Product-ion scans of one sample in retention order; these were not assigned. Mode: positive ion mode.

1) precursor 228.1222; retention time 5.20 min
211.289:6 228.122:100

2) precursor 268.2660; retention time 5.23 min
85.099:16 95.087:19 121.069:19 165.022:17 193.049:17 208.905:17 209.188:19 236.088:21 236.122:17 268.262:100

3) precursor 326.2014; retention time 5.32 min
130.086:22 163.151:22 178.967:26 208.053:19 222.161:17 231.141:27 267.215:19 268.263:100 299.996:18 326.203:21

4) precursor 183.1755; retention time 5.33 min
81.070:46 97.970:41 113.955:11 138.972:27 141.957:100 141.989:20 156.139:28 159.968:25 160.967:20 161.138:23

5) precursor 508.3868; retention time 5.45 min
101.099:13 107.090:15 176.130:14 195.098:13 226.216:100 227.221:17 455.354:14 464.372:16 506.372:14 508.394:76

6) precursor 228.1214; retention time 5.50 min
111.122:9 131.084:11 154.133:12 211.097:11 212.236:7 228.120:100

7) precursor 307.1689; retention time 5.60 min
163.150:10 205.109:15 207.118:11 222.107:11 242.197:10 245.118:8 249.171:14 289.223:16 305.282:8 307.165:100

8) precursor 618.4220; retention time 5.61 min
281.168:1 303.230:1 475.992:1 492.293:1 540.006:1 580.388:1 599.444:1 607.411:1 616.463:1 618.415:100

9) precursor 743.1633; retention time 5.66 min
117.091:19 123.082:17 193.050:100 301.845:16 314.273:16 385.088:49 577.124:29 726.173:20 740.489:14 740.599:16

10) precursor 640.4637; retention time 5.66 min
133.100:27 148.931:23 314.265:25 402.318:32 403.314:28 473.267:25 608.725:25 633.785:25 638.399:23 640.461:100

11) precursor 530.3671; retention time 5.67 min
217.101:4 227.130:4 228.120:5 254.248:5 396.224:4 453.174:4 477.316:5 486.277:4 528.418:6 530.362:100

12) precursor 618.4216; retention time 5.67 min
89.071:5 133.088:8 275.189:7 305.159:8 309.204:5 325.150:5 475.984:7 540.005:8 616.467:8 618.419:100

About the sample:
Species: Homo sapiens
Instrument: maXis
Preparation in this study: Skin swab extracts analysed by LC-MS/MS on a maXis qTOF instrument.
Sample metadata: material: skin swab extract
Title: skin swabs
